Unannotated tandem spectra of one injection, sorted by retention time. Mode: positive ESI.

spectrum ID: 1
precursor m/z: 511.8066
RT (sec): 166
# m/z,RelativeIntensity
86.0955,999
120.0804,537
185.1648,693
209.0991,250
213.1648,324
233.1258,392
239.1522,448
261.1220,380
405.7265,701
451.2746,300

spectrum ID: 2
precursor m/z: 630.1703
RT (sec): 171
# m/z,RelativeIntensity
129.0576,71
303.0863,999
304.0870,218
325.0732,113
331.1012,394
476.1155,603
477.1219,96
483.1140,210
503.0874,94
521.1044,101

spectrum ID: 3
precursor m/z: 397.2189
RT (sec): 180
# m/z,RelativeIntensity
120.0795,165
141.1166,163
166.1588,170
311.1692,999
311.8363,248
331.6509,202
348.8588,182
361.1742,177
363.1701,168
380.6862,319

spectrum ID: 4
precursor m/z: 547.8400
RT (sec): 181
# m/z,RelativeIntensity
86.0975,800
183.1467,279
231.1734,235
254.1576,287
313.6949,465
362.2241,470
362.7240,176
376.2173,999
376.7167,569
432.7702,185

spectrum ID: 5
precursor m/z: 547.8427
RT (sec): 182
# m/z,RelativeIntensity
86.0959,979
183.1477,314
240.1584,183
254.1696,183
362.2190,307
362.7238,280
376.2177,999
376.7154,626
418.7601,269
432.7585,244

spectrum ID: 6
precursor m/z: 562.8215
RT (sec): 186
# m/z,RelativeIntensity
118.0855,502
171.1503,767
227.1018,489
229.1177,378
245.1285,443
344.1796,999
427.2798,572
455.2588,716
472.2995,540
555.3297,300

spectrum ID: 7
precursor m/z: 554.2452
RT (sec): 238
# m/z,RelativeIntensity
187.1522,22
406.3732,26
453.8155,20
484.2611,23
500.2179,27
518.2183,25
536.2346,146
537.1033,21
537.2319,49
554.2462,999

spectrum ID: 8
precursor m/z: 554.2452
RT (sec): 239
# m/z,RelativeIntensity
167.0240,12
182.0488,13
413.2640,13
500.2144,27
500.7407,12
518.2289,47
536.2399,152
537.2415,22
548.4619,12
554.2483,999

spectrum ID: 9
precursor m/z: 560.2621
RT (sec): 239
# m/z,RelativeIntensity
195.0624,29
227.1768,35
240.7908,26
338.2590,32
384.8302,27
446.9229,32
473.0801,28
554.2416,45
558.2412,59
560.2621,999

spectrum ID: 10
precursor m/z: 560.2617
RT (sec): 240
# m/z,RelativeIntensity
121.1001,35
315.9675,35
351.2371,45
439.0134,54
504.2142,47
539.2498,42
554.2279,54
557.2507,47
558.2401,126
560.2633,999

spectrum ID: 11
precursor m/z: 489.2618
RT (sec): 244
# m/z,RelativeIntensity
99.9893,172
107.0841,184
245.1536,267
249.1833,170
273.1840,165
296.2504,130
315.8185,137
355.2629,999
356.2687,395
405.9352,177

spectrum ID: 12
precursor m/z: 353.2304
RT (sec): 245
# m/z,RelativeIntensity
119.0909,136
149.1392,111
169.0074,124
199.1483,186
233.1994,134
244.8831,111
289.0670,193
302.1327,120
336.2068,168
353.2332,999

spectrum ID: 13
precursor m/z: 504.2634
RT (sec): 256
# m/z,RelativeIntensity
89.0589,41
99.9858,39
177.0382,40
239.1854,41
295.9200,43
442.2626,55
450.2345,56
486.2378,184
487.2585,83
504.2637,999

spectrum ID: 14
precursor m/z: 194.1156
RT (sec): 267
# m/z,RelativeIntensity
77.0380,86
92.9008,75
107.0505,783
108.0530,180
135.0445,999
136.0447,174
136.9328,85
149.9395,95
162.9095,77
188.9232,105

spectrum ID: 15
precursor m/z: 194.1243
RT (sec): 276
# m/z,RelativeIntensity
91.0526,112
107.0482,939
113.9380,138
129.9246,112
135.0449,999
136.0476,163
136.9317,142
147.0566,106
151.9381,102
162.9043,110

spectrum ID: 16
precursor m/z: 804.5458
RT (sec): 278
# m/z,RelativeIntensity
126.0565,827
133.9698,810
379.9825,947
450.2098,999
540.6762,827
546.2687,810
558.7581,844
604.6038,931
654.9983,964
716.1755,844

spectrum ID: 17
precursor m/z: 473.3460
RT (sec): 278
# m/z,RelativeIntensity
86.0926,73
115.0950,88
234.9389,102
258.1060,83
326.3639,76
342.2401,87
387.0686,74
422.9245,76
458.7184,80
473.3442,999

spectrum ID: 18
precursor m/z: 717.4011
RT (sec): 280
# m/z,RelativeIntensity
147.1145,117
153.0618,70
207.1410,82
224.1334,72
263.1984,133
339.2669,131
357.2789,999
358.2869,298
359.2961,74
375.2870,70

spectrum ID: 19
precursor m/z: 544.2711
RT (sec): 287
# m/z,RelativeIntensity
132.9667,922
160.8860,845
187.0699,737
197.0178,830
226.0432,906
281.0202,753
314.9182,999
348.0932,799
442.2401,737
503.2525,768

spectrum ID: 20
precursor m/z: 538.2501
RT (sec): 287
# m/z,RelativeIntensity
104.1060,133
412.8481,49
415.1320,48
449.5344,43
502.2249,107
503.2467,75
504.2269,64
520.2322,232
521.2380,59
538.2547,999

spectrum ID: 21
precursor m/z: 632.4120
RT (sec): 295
# m/z,RelativeIntensity
355.2638,999
356.2690,284
357.2702,47
373.2754,210
374.2799,47
431.2763,116
447.2432,146
465.2541,250
466.2552,80
483.2616,82

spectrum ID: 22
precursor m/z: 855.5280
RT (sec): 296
# m/z,RelativeIntensity
355.2648,122
373.2671,102
431.2747,178
447.2436,659
448.2491,121
465.2513,614
466.2498,100
483.2622,82
652.3873,103
855.5308,999

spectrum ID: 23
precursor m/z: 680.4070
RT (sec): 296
# m/z,RelativeIntensity
355.2626,999
356.2662,350
357.2622,71
373.2762,426
374.2693,70
428.2675,144
447.2473,97
465.2505,236
545.2228,102
632.9134,79

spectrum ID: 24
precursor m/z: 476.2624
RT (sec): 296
# m/z,RelativeIntensity
355.2641,999
356.2667,341
429.2398,79
431.2704,108
432.2717,93
447.2420,530
448.2454,131
465.2531,826
466.2573,185
467.2679,109

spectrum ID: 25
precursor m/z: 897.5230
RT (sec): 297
# m/z,RelativeIntensity
431.2776,65
432.2809,115
453.2592,122
454.2546,69
489.2353,999
490.2331,167
491.2330,362
492.2297,164
855.5292,63
856.5386,75

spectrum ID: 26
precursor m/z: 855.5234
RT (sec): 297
# m/z,RelativeIntensity
355.2680,100
356.2724,100
414.3017,190
447.2465,458
448.2329,106
465.2568,425
466.2560,169
483.2573,217
642.3778,118
855.5311,999

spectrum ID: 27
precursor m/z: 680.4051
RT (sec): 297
# m/z,RelativeIntensity
355.2631,999
356.2669,263
373.2731,575
374.2777,94
428.2720,261
428.7704,134
432.2824,93
437.2780,120
447.2486,117
651.3873,157

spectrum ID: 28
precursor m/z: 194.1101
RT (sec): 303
# m/z,RelativeIntensity
76.9277,139
82.9344,105
95.0586,113
97.0673,118
98.9846,124
107.0487,999
117.0390,115
135.0449,949
136.0474,235
170.9642,145

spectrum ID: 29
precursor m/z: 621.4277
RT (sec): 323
# m/z,RelativeIntensity
331.9555,99
351.9618,110
393.9711,165
413.9758,132
455.9906,260
475.9975,327
477.9899,335
540.0062,999
541.0049,160
558.0170,307

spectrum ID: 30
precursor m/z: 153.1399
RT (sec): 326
# m/z,RelativeIntensity
76.9278,89
84.9584,80
90.9024,66
105.0023,103
123.1011,100
125.1094,94
128.9620,103
133.9564,75
144.0430,75
153.1388,999

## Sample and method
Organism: Clostridiales bacterium oral taxon 876
Instrument: maXis
Preparation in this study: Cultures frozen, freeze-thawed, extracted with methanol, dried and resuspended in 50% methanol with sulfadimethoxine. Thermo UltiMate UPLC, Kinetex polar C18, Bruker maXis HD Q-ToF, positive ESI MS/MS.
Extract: methanol
Time: 72 h anaerobic incubation
Strain: Clostridiales sp. F0540
Material: bacterial culture
Medium: fecal culture medium with bile salts
Method: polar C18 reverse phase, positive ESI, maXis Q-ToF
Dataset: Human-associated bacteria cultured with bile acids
